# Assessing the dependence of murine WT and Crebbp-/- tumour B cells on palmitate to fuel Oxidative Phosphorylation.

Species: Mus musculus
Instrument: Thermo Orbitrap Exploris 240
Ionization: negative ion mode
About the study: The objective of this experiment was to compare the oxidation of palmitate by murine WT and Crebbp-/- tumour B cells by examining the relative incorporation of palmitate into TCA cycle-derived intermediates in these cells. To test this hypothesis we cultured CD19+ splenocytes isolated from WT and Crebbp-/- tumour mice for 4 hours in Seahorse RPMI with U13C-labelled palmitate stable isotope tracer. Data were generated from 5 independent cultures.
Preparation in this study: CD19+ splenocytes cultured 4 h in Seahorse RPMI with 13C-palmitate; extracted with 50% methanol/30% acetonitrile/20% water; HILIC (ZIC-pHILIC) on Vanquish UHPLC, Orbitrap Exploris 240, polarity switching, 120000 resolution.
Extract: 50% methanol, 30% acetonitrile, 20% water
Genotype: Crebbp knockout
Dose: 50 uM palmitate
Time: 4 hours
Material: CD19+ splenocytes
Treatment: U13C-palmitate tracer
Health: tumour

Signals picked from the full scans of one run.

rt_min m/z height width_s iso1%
7.42 523.029 6.9e4 12 -
7.42 250.021 5.7e4 7 -
7.42 341.979 4.8e4 15 -
7.42 522.036 4.5e4 8 -
7.43 749.081 6.8e5 7 21
7.43 646.048 2.6e5 10 19
7.43 771.063 2.4e5 9 16
7.43 125.007 1.8e5 11 -
7.43 896.078 1.1e5 6 -
7.43 329.124 1.1e5 68 -
7.43 403.555 1.1e5 8 -
7.43 854.625 7.6e4 6 56
7.43 306.086 6.7e4 18 -
7.43 874.596 6.0e4 5 -
7.43 317.038 5.5e4 16 -
7.43 793.046 4.1e4 9 -
7.43 396.166 3.9e4 16 -
7.45 98.025 6.7e5 30 -
7.45 874.096 4.3e5 6 33
7.45 79.957 2.7e5 14 -
7.45 811.588 8.0e4 5 -
7.45 792.117 7.3e4 5 70
7.45 885.086 6.5e4 5 57
7.45 404.559 4.8e4 8 -
7.45 810.125 3.6e4 8 -
7.46 124.005 1.5e5 10 -
7.46 165.058 1.0e5 7 -
7.46 374.037 9.5e4 9 -
7.46 396.006 5.1e4 11 -
7.48 521.033 4.1e5 11 -
7.48 125.005 8.8e4 9 -
7.48 130.061 4.8e4 40 -
7.48 536.997 4.5e4 10 -
7.48 254.034 3.6e4 13 -
7.49 316.034 5.2e5 14 -
7.49 300.040 3.4e5 8 -
7.49 124.011 1.2e5 10 -
7.49 298.024 1.2e5 13 -
7.49 587.120 9.9e4 13 -
7.49 396.018 8.3e4 12 -
7.49 169.051 5.6e4 132 -
7.49 277.048 4.0e4 16 -
7.51 318.096 1.3e5 9 -
7.51 506.218 9.1e4 22 -
7.51 381.110 6.5e4 8 -
7.51 486.022 6.5e4 14 -
7.51 291.953 5.3e4 8 -
7.51 306.067 4.5e4 14 -
7.51 755.135 4.5e4 5 -
7.51 243.018 4.0e4 6 -
7.52 273.000 1.2e5 17 -
7.52 418.001 1.2e5 8 -
7.52 171.006 8.9e4 10 -
7.52 505.106 8.7e4 6 -
7.52 630.121 8.1e4 5 -
7.52 543.015 7.9e4 14 -
7.52 408.044 6.7e4 13 -
7.52 367.105 5.9e4 19 -
7.52 179.035 5.3e4 102 -
7.52 527.088 5.1e4 4 -
7.52 754.103 4.1e4 6 -
7.52 227.129 3.9e4 127 -
7.52 652.103 3.8e4 4 -
7.52 207.990 3.8e4 18 -
7.54 174.017 3.2e5 12 -
7.54 482.092 2.9e5 9 13
7.54 591.179 8.5e4 6 -
7.54 206.010 5.1e4 7 -
7.54 91.050 3.9e4 12 -
7.55 73.030 5.6e5 29 -
7.55 130.062 2.2e5 8 -
7.55 488.146 8.7e4 7 -
7.55 629.089 5.2e4 7 -
7.55 613.162 4.7e4 4 -
7.55 424.055 3.8e4 4 -
7.57 194.906 6.7e5 5 -
7.57 313.051 3.7e5 13 7
7.57 277.059 1.5e5 7 -
7.57 310.114 8.8e4 21 -
7.57 693.180 8.0e4 9 -
7.57 390.144 6.3e4 9 -
7.57 167.054 5.1e4 8 -
7.57 239.112 4.8e4 147 -
7.57 382.206 3.9e4 15 -
7.57 552.238 3.7e4 5 -
7.58 341.150 2.1e5 7 -
7.58 546.183 1.7e5 17 -
7.58 319.106 8.4e4 7 -
7.58 349.161 5.4e4 10 -
7.60 147.030 5.0e5 53 -
7.60 568.165 5.6e4 10 -
7.60 757.271 4.7e4 15 -
7.60 524.139 4.6e4 9 -
7.62 130.023 4.5e4 81 -
7.63 353.043 6.6e4 9 -
7.63 229.972 4.3e4 11 -
7.65 168.043 7.2e4 9 -
7.65 240.022 5.8e4 8 -
7.65 235.954 4.7e4 10 -
7.65 419.015 3.9e4 6 -
